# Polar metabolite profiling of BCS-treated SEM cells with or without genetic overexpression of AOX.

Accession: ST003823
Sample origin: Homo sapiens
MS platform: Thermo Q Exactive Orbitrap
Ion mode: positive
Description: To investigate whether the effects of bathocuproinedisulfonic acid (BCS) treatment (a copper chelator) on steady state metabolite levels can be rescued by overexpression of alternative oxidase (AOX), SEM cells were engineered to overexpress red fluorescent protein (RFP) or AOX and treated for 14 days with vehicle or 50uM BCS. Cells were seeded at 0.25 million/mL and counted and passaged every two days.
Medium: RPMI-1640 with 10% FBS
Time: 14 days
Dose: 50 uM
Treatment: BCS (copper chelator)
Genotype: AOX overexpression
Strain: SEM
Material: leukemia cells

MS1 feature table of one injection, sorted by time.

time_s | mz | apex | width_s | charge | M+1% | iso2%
625 | 318.078 | 4.4e4 | 43 | - | - | -
626 | 209.003 | 1.3e5 | 14 | - | - | -
626 | 252.992 | 7.7e4 | 14 | - | - | -
626 | 347.165 | 7.2e4 | 9 | - | - | -
626 | 277.138 | 5.4e4 | 9 | - | - | -
626 | 262.150 | 4.9e4 | 9 | - | - | -
628 | 88.112 | 2.3e5 | 108 | - | - | -
628 | 597.997 | 1.1e5 | 23 | 1 | 26 | -
628 | 187.071 | 8.3e4 | 12 | - | - | -
628 | 204.050 | 3.9e4 | 15 | - | - | -
630 | 204.134 | 5.0e4 | 11 | - | - | -
630 | 233.041 | 4.7e4 | 6 | - | - | -
631 | 144.982 | 3.2e5 | 374 | - | - | -
631 | 390.062 | 2.1e5 | 37 | 1 | 18 | -
631 | 349.052 | 1.8e5 | 12 | - | - | -
631 | 137.045 | 1.1e5 | 12 | - | - | -
631 | 371.034 | 5.6e4 | 11 | - | - | -
631 | 221.003 | 5.1e4 | 9 | - | - | -
631 | 268.102 | 4.0e4 | 20 | - | - | -
633 | 146.165 | 4.8e5 | 17 | 1 | 7 | -
633 | 142.026 | 2.6e5 | 17 | - | - | -
633 | 232.140 | 1.5e5 | 14 | - | - | -
633 | 129.138 | 1.3e5 | 18 | - | - | -
633 | 332.060 | 1.1e5 | 38 | - | - | -
633 | 176.139 | 5.8e4 | 38 | - | - | -
634 | 164.008 | 8.0e4 | 11 | - | - | -
634 | 243.964 | 4.8e4 | 8 | - | - | -
634 | 243.058 | 4.3e4 | 8 | - | - | -
636 | 164.084 | 6.3e4 | 32 | - | - | -
637 | 221.076 | 2.5e5 | 14 | - | - | -
637 | 89.107 | 8.2e4 | 34 | - | - | -
637 | 250.050 | 6.2e4 | 31 | - | - | -
637 | 164.091 | 3.8e4 | 34 | - | - | -
639 | 262.102 | 1.3e5 | 31 | - | - | -
639 | 285.093 | 6.8e4 | 21 | - | - | -
639 | 110.071 | 5.0e4 | 55 | - | - | -
640 | 232.042 | 3.8e5 | 15 | - | - | -
640 | 335.072 | 3.0e5 | 11 | - | - | -
640 | 281.029 | 2.0e5 | 12 | - | - | -
640 | 314.073 | 1.9e5 | 11 | - | - | -
640 | 214.032 | 1.7e5 | 15 | - | - | -
640 | 245.112 | 1.2e5 | 9 | - | - | -
640 | 233.026 | 8.3e4 | 12 | - | - | -
640 | 261.120 | 8.2e4 | 17 | - | - | -
640 | 383.114 | 7.4e4 | 9 | - | - | -
640 | 357.054 | 7.4e4 | 11 | - | - | -
640 | 319.159 | 7.2e4 | 9 | - | - | -
640 | 385.001 | 4.1e4 | 9 | - | - | -
640 | 297.002 | 4.0e4 | 6 | - | - | -
642 | 234.076 | 2.7e5 | 26 | - | - | -
642 | 248.087 | 2.1e5 | 12 | - | - | -
642 | 283.018 | 1.5e5 | 12 | - | - | -
642 | 475.093 | 1.4e5 | 12 | - | - | -
642 | 170.057 | 9.6e4 | 18 | - | - | -
642 | 244.066 | 8.4e4 | 14 | - | - | -
642 | 156.042 | 8.1e4 | 12 | - | - | -
642 | 301.015 | 7.2e4 | 12 | - | - | -
642 | 387.069 | 6.3e4 | 9 | - | - | -
642 | 307.025 | 4.5e4 | 14 | - | - | -
642 | 142.086 | 4.2e4 | 402 | - | - | -
642 | 145.049 | 4.1e4 | 6 | - | - | -
642 | 276.070 | 4.0e4 | 37 | - | - | -
642 | 342.101 | 3.8e4 | 24 | - | - | -
643 | 290.145 | 2.0e5 | 12 | - | - | -
643 | 337.030 | 1.6e5 | 11 | - | - | -
643 | 243.026 | 1.4e5 | 12 | - | - | -
643 | 391.099 | 9.1e4 | 8 | - | - | -
643 | 172.116 | 8.8e4 | 123 | - | - | -
643 | 354.037 | 6.5e4 | 15 | - | - | -
643 | 868.129 | 6.5e4 | 9 | - | - | -
643 | 386.990 | 6.2e4 | 11 | - | - | -
643 | 280.065 | 5.0e4 | 8 | - | - | -
643 | 246.000 | 4.9e4 | 17 | - | - | -
643 | 134.027 | 4.3e4 | 8 | - | - | -
643 | 386.144 | 4.3e4 | 8 | - | - | -
643 | 355.025 | 3.9e4 | 11 | - | - | -
645 | 338.075 | 1.5e5 | 8 | - | - | -
645 | 230.026 | 1.5e5 | 14 | - | - | -
645 | 186.077 | 1.5e5 | 14 | - | - | -
645 | 386.094 | 9.8e4 | 11 | - | - | -
645 | 184.080 | 9.7e4 | 15 | - | - | -
645 | 347.057 | 7.6e4 | 21 | - | - | -
645 | 365.008 | 6.8e4 | 11 | - | - | -
645 | 225.070 | 5.9e4 | 9 | - | - | -
645 | 319.018 | 5.5e4 | 11 | - | - | -
645 | 364.097 | 5.0e4 | 15 | - | - | -
645 | 339.101 | 4.7e4 | 14 | - | - | -
645 | 198.097 | 4.5e4 | 11 | - | - | -
645 | 184.140 | 3.9e4 | 11 | - | - | -
646 | 184.048 | 3.6e5 | 9 | - | - | -
646 | 299.036 | 2.9e5 | 9 | 1 | 11 | -
646 | 369.051 | 1.5e5 | 12 | - | - | -
646 | 347.070 | 1.4e5 | 18 | - | - | -
646 | 398.991 | 6.5e4 | 12 | - | - | -
646 | 329.060 | 4.7e4 | 12 | - | - | -
646 | 289.053 | 3.9e4 | 17 | - | - | -
646 | 306.080 | 3.8e4 | 21 | - | - | -
648 | 315.010 | 8.3e4 | 9 | - | - | -
648 | 262.139 | 7.1e4 | 14 | - | - | -
648 | 304.160 | 5.0e4 | 20 | - | - | -
